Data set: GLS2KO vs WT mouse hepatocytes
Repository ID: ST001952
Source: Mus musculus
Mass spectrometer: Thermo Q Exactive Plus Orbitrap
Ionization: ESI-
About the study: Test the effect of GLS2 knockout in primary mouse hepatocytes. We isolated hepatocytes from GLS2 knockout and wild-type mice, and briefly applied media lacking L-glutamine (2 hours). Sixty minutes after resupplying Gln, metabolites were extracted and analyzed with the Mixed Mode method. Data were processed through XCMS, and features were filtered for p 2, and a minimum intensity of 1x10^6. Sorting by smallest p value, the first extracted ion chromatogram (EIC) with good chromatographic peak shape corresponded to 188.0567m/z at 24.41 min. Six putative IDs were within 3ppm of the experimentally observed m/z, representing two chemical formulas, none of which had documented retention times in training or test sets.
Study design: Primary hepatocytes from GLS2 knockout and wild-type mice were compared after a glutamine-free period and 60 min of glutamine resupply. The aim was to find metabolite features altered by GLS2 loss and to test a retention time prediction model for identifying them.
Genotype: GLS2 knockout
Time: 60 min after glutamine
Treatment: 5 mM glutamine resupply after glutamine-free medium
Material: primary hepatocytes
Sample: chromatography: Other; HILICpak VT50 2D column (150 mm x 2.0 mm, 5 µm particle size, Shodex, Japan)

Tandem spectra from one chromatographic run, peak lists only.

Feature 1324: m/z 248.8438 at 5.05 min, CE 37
68.9416(1%), 71.9666(3%), 84.0345(1%), 98.9493(91%), 112.9860(100%), 126.9054(8%), 248.8436(10%)

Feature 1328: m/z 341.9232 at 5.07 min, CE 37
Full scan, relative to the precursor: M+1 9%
71.6462(15%), 74.5964(3%), 77.5441(4%), 85.2601(3%), 97.3893(3%), 126.9053(100%), 326.3928(3%)

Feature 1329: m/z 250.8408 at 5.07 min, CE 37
100.9463(100%), 126.9055(7%), 195.0424(4%), 250.8418(18%)

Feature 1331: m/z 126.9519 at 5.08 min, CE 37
126.9053(100%), 127.0482(1%)

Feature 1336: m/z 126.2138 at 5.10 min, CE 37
61.0024(54%), 64.4053(50%), 72.7783(69%), 75.0530(47%), 95.8386(60%), 108.7935(50%), 126.2135(100%)

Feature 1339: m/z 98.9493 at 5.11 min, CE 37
82.9544(4%), 98.9493(100%)

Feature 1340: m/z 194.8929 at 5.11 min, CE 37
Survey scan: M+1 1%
71.2287(1%), 126.9054(100%), 194.8927(4%)

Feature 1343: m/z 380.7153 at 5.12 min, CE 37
126.9054(100%), 380.7159(12%)

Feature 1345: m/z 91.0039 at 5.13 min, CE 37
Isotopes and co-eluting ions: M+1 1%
53.7048(100%), 60.0952(100%), 65.9640(96%), 83.8939(98%), 86.4880(88%)

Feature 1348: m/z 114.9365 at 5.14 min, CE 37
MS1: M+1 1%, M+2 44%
69.0434(2%), 71.0505(2%), 83.9010(2%), 84.8781(3%), 114.9366(100%)

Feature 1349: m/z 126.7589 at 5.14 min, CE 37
126.9053(100%), 127.0514(1%)

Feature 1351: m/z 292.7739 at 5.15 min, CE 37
126.9053(100%), 144.9338(3%), 154.2012(3%), 292.7737(35%)

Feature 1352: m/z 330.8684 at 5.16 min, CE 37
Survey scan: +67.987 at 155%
50.2486(5%), 50.3223(5%), 71.8364(23%), 97.9732(6%), 100.1626(6%), 102.2354(5%), 126.9054(100%), 194.8932(32%)

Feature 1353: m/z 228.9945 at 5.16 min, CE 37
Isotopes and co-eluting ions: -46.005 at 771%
65.5544(97%), 72.6662(100%), 75.3728(89%), 188.7604(96%), 194.5998(95%)

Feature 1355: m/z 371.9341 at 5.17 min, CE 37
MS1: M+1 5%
70.8962(4%), 126.9053(100%)

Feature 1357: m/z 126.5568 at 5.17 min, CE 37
126.7566(1%), 126.9053(100%), 127.0488(1%)

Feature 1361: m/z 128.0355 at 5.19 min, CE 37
84.3342(57%), 85.4477(60%), 87.5815(67%), 106.5554(59%), 128.0356(100%)

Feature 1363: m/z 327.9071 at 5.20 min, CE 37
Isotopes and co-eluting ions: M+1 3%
72.9715(1%), 126.9053(100%)

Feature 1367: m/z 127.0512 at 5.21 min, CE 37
126.9054(100%)

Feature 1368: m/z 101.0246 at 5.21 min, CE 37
84.9514(100%)

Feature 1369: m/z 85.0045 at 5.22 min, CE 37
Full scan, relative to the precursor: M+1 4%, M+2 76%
53.2226(19%), 61.0082(22%), 76.8099(20%), 85.0047(100%)

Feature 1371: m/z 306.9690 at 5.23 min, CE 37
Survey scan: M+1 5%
72.1881(23%), 72.3217(51%), 102.2993(29%), 102.9571(52%), 116.3012(22%), 126.9055(100%), 129.3185(23%), 136.8820(22%), 193.4792(22%), 201.5244(26%), 303.5090(26%)

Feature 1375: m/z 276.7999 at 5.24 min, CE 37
126.9052(100%), 276.7998(86%)

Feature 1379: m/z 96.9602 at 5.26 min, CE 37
50.1301(4%), 53.7353(3%), 54.8538(3%), 59.7175(4%), 65.7547(3%), 74.4448(4%), 86.9604(3%), 89.1162(4%), 96.9603(100%)

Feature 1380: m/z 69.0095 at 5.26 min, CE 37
50.2709(25%), 69.0096(100%)

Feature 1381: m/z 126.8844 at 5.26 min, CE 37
126.9053(100%), 127.0516(1%)

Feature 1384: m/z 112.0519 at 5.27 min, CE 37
52.1827(11%), 55.3227(12%), 72.9472(16%), 90.7431(13%), 109.3077(11%), 112.0518(100%)

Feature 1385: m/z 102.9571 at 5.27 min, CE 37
57.0345(33%), 59.0138(100%), 68.0246(5%)

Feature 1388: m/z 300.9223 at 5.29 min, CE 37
71.5416(100%), 71.5450(24%), 122.9877(26%), 166.6696(23%), 182.4332(23%), 237.3070(26%)

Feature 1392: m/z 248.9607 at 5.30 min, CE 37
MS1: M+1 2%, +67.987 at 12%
52.0293(7%), 72.0244(12%), 89.8975(10%), 112.9860(100%), 117.1577(8%), 231.2831(8%)

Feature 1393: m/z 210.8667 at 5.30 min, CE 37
126.9054(100%), 208.2944(1%)

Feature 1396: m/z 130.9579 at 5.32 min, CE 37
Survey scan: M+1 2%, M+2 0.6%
56.3521(20%), 59.9892(18%), 71.3376(100%), 74.5859(17%), 98.9988(16%), 103.8144(20%)

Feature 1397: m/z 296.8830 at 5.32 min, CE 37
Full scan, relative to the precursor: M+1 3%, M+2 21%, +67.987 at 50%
128.9598(100%)

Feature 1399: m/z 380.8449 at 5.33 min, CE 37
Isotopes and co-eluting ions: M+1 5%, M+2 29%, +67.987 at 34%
71.0180(3%), 126.9053(42%), 128.9598(100%)

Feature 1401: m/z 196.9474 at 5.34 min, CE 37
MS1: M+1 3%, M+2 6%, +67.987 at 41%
59.1235(3%), 67.0702(2%), 112.9860(100%), 183.8840(2%)

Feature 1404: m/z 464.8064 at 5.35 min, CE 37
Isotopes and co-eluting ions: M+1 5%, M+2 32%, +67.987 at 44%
126.9055(2%), 128.9599(100%), 212.9222(4%)

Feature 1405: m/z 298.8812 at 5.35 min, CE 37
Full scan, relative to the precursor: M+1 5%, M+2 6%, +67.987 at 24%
56.1347(3%), 61.2689(4%), 62.1099(3%), 88.9261(3%), 128.9600(100%), 130.9579(47%)

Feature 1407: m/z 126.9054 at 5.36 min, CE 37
126.9054(100%)

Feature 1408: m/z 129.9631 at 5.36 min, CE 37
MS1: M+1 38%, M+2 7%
70.5467(100%), 77.5061(9%), 84.6595(10%), 87.9902(10%), 88.4210(10%), 89.2818(10%), 109.0328(9%), 112.3251(13%)

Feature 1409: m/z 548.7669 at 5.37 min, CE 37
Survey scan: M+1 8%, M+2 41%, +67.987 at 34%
126.9055(1%), 128.9599(100%), 212.9215(6%), 296.8837(8%)

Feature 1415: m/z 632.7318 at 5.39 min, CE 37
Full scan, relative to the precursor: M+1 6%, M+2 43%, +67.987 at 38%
128.9599(100%), 132.0913(2%), 212.9217(4%), 263.7498(2%), 296.8839(17%), 624.3046(2%)

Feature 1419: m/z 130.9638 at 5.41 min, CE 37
56.1520(33%), 71.9816(100%), 84.6287(33%)

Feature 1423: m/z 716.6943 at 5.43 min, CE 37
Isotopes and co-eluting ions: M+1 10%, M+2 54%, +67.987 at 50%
105.9519(1%), 126.9058(2%), 128.9599(100%), 210.8676(2%), 212.9216(11%), 296.8834(28%), 380.8461(2%), 388.1502(1%)

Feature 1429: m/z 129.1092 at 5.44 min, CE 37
54.5670(100%), 73.1038(82%), 76.5298(81%)

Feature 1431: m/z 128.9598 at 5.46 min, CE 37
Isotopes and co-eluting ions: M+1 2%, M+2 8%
52.5616(52%), 72.6660(100%), 83.2279(55%), 86.0292(58%), 109.9444(57%), 111.6938(51%), 124.1859(65%), 127.2690(54%)

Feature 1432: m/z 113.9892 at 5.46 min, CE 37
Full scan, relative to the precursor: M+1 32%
72.6166(100%), 88.2176(65%)

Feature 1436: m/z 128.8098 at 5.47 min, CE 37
70.6703(21%), 71.4236(100%), 71.8288(21%)

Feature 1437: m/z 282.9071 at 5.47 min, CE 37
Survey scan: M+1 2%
61.3359(8%), 70.9115(7%), 104.7010(7%), 112.9855(100%)

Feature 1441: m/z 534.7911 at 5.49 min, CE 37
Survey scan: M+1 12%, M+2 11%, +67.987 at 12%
63.0770(5%), 112.9860(100%), 128.9603(25%), 196.9479(7%), 221.9449(7%)

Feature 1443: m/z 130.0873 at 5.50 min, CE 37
71.3091(89%), 75.9578(16%), 76.7163(16%), 94.5286(18%), 96.1149(16%), 130.0877(100%)

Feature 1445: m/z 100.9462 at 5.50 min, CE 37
57.4372(3%), 68.1085(3%), 100.9463(100%)

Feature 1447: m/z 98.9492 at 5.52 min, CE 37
68.4572(1%), 82.9543(5%), 98.9492(100%)

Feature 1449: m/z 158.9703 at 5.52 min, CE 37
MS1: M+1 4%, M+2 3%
75.0089(100%), 82.3693(4%), 103.1698(4%), 104.0147(4%)

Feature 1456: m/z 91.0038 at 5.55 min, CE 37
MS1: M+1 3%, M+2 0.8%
72.3814(100%)

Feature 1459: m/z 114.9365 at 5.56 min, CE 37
71.9276(5%), 84.9428(5%), 104.1193(6%), 114.9366(100%)

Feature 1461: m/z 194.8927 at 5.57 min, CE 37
50.3542(3%), 52.6361(2%), 97.9882(2%), 126.9054(100%), 194.8927(5%)

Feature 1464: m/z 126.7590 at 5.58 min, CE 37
126.9054(100%), 127.0501(1%)

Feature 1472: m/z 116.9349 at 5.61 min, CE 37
51.2448(11%), 62.8939(11%), 72.3724(25%), 72.7810(10%), 77.7295(11%), 99.5555(10%), 116.9347(100%)

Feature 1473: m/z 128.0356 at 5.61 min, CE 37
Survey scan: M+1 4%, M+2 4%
80.4677(52%), 107.8545(60%), 128.0358(100%)

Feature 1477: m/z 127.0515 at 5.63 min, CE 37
126.9053(100%)
